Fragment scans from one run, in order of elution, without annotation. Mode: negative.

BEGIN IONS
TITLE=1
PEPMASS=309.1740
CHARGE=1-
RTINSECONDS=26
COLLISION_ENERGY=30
96.9591 5
309.1741 100
END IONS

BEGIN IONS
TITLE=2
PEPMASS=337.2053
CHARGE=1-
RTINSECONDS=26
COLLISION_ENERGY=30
96.9591 4
254.9065 5
255.2329 2
337.2055 100
END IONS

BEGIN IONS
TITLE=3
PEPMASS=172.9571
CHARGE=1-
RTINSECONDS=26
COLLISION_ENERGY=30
154.9465 100
172.9572 14
END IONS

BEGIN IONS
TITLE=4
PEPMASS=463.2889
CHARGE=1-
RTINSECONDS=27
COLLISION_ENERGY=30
96.9591 79
463.2889 100
END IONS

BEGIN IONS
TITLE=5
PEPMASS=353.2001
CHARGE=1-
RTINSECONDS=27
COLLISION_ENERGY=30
96.9591 4
353.2002 100
END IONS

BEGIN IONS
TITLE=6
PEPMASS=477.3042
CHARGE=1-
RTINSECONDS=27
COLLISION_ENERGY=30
79.9563 1
96.9591 37
98.9549 1
477.3043 100
END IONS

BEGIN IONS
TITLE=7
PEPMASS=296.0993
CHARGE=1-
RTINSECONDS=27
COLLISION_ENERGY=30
126.1279 15
172.1336 100
END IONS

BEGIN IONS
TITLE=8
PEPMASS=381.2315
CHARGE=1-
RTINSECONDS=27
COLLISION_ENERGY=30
61.9873 1
79.9564 1
96.9592 5
152.9855 1
172.1337 11
227.2014 3
296.0998 1
381.2320 100
END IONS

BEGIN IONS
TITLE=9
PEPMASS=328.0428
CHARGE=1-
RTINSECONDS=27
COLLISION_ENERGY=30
80.9642 6
188.1110 79
204.0883 100
236.0606 8
END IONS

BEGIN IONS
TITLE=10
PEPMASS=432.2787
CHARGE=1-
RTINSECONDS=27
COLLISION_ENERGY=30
96.9591 23
432.2789 100
END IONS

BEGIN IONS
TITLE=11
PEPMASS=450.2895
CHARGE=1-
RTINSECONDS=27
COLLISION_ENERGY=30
96.9591 12
450.2896 100
END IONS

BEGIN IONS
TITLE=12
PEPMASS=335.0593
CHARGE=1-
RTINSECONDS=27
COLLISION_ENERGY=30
79.9564 19
80.9642 11
96.9592 1
121.0285 10
200.9860 3
255.1026 57
316.8701 3
335.0595 100
END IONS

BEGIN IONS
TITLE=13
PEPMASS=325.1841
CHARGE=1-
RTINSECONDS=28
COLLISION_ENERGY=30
183.0105 1
325.1841 100
END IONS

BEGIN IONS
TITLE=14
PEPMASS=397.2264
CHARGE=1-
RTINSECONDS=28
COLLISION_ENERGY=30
96.9591 5
188.1105 1
254.9064 2
314.8734 2
378.8655 1
397.2268 100
END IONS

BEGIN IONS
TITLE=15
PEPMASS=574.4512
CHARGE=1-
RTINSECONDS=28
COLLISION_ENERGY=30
336.2210 1
350.2371 1
574.4513 100
END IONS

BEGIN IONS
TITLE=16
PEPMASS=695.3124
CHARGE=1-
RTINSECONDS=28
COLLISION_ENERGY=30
59.0127 100
78.9580 2
283.1101 4
653.3016 3
695.3120 37
END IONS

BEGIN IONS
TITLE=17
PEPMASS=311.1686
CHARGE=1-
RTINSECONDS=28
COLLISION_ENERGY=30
183.0103 1
274.8807 3
292.8915 1
311.1685 100
END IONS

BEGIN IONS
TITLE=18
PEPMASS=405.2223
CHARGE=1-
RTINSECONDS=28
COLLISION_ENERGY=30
299.1438 1
390.1989 4
405.2223 100
END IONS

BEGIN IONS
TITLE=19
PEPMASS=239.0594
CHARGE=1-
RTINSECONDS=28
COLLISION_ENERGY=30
91.0211 6
223.0280 100
END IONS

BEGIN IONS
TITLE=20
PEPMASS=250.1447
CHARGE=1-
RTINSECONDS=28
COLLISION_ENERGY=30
205.1595 1
206.1625 10
250.1441 100
END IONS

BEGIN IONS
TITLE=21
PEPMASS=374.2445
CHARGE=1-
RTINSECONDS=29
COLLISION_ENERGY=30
374.2446 100
END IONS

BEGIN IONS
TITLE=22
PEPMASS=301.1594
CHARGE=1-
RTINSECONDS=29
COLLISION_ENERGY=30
217.0716 1
285.1344 1
286.1361 4
301.1597 100
END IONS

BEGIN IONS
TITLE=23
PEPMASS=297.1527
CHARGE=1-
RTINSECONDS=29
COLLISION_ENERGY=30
173.1368 1
183.0105 1
188.1108 4
189.1144 10
281.0157 1
297.1527 100
END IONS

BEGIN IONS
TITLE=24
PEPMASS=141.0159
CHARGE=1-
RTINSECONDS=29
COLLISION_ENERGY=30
58.9833 2
59.0127 100
141.0197 14
END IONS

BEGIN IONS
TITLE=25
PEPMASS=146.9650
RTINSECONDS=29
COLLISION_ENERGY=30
61.9557 3
61.9873 100
END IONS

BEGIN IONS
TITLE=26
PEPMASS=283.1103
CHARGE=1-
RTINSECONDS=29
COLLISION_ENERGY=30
267.0777 1
283.1103 100
END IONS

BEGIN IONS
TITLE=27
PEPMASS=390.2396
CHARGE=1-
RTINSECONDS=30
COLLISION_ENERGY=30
390.2398 100
END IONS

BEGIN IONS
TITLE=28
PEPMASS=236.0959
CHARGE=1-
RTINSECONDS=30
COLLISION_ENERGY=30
61.9872 6
81.9521 8
91.0210 6
96.9590 11
172.1336 7
180.0785 7
192.0787 5
194.0816 5
208.0736 6
223.0280 100
END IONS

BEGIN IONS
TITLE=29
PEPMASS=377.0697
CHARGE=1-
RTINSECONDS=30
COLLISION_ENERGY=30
253.1230 2
297.1129 100
377.0697 85
END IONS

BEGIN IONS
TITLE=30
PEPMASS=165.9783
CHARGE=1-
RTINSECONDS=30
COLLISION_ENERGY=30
134.0060 2
165.9782 100
END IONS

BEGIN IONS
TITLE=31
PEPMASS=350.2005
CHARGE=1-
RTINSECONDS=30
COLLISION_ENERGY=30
96.9590 22
136.0216 2
182.0096 2
350.2004 100
END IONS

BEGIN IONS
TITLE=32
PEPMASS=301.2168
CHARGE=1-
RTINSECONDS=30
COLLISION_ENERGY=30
217.0717 1
283.2070 2
286.1363 1
301.2172 100
END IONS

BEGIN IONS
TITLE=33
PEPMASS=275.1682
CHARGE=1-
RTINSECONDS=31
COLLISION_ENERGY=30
79.9563 31
80.9641 6
119.0492 1
147.0442 1
150.0010 7
151.0045 11
195.0478 4
248.1324 21
275.1685 100
END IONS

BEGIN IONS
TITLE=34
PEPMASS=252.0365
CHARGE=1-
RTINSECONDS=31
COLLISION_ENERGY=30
128.0708 100
END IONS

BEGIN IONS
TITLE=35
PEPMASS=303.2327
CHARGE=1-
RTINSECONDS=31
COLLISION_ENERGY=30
303.2327 100
END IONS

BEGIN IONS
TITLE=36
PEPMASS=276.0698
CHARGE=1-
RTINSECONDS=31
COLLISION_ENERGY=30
79.9563 15
80.9641 13
96.9591 3
98.9548 3
150.0010 31
151.9969 21
197.9860 3
248.1323 6
249.1358 41
276.0699 100
END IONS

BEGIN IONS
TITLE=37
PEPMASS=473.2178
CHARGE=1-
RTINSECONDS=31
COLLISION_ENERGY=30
59.0128 100
94.9796 3
299.2014 3
END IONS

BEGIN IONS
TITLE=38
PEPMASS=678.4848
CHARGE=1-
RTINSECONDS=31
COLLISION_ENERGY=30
302.2205 3
303.2329 100
374.2448 30
END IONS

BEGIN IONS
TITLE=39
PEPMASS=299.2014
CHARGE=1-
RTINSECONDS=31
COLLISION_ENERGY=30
298.8671 1
299.2015 100
END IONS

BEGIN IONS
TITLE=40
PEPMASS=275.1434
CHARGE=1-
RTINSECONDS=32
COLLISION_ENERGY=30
80.9641 3
96.9591 8
150.0012 15
151.0047 31
248.1324 100
END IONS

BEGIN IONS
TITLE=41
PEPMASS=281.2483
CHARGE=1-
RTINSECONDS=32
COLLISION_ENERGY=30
173.1371 1
281.2485 100
END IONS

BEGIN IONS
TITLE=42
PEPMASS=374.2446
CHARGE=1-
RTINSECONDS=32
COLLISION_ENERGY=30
124.0064 2
374.2447 100
END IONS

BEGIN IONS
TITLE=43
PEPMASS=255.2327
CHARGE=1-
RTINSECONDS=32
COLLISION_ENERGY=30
254.9692 1
255.2329 100
END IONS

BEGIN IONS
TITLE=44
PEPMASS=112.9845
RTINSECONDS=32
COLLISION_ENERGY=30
68.9947 100
112.9846 6
END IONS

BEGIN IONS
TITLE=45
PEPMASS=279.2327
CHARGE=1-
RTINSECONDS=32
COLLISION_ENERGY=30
261.2221 1
279.2328 100
END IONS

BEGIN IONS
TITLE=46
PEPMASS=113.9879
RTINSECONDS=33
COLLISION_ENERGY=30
68.9946 100
69.9980 94
113.9879 14
END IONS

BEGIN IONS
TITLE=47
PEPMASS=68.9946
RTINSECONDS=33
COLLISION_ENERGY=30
55.1201 1
60.7406 1
60.9092 1
68.9947 100
END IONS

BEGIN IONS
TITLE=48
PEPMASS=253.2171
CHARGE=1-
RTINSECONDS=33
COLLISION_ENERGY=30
96.9589 1
128.0706 3
129.0547 1
129.0740 3
253.2171 100
END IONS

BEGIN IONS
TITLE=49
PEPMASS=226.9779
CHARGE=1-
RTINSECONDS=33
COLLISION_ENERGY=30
68.9947 27
112.9846 100
END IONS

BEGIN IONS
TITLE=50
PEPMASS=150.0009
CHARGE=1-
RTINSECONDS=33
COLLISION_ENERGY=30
149.8824 1
150.0011 100
END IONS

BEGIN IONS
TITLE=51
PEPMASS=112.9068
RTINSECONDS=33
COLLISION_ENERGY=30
68.9947 100
END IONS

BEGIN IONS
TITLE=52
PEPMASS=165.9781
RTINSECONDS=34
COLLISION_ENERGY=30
134.0061 2
165.9783 100
END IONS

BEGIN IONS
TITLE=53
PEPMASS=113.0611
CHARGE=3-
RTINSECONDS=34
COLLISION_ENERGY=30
68.9947 100
END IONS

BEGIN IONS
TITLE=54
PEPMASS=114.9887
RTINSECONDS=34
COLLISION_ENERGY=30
68.9947 100
69.9980 3
114.9888 9
END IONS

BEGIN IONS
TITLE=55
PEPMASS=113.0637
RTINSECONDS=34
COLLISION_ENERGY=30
68.9946 100
END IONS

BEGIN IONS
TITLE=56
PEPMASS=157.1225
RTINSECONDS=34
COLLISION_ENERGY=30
59.0127 2
157.1225 100
END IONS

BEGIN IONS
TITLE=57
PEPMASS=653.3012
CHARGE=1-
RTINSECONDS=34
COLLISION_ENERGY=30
78.9580 60
285.1260 28
447.1341 16
653.3015 100
END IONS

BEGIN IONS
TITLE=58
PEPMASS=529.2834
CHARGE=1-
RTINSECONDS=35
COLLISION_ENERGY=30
61.9872 36
68.9946 22
96.9590 100
112.9846 87
122.9745 57
152.9948 17
226.8264 20
226.8396 19
302.2214 40
416.2240 16
END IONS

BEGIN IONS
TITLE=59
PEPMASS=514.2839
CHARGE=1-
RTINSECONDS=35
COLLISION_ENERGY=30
226.9227 1
514.2843 100
END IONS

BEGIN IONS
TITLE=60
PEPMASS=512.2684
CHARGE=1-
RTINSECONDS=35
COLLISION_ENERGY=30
62.9700 1
124.9748 1
142.0754 1
226.9398 2
309.1617 1
459.2108 1
512.2686 100
END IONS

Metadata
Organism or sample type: Mus musculus
Acquired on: Thermo Q Exactive HF-X Orbitrap
Preparation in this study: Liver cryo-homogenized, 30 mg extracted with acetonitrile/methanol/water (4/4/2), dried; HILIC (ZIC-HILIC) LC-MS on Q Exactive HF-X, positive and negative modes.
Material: Liver
Treatment: fed (control)
Extract: acetonitrile/methanol/water 4/4/2
Method: HILIC negative mode
Genotype: wild type
Data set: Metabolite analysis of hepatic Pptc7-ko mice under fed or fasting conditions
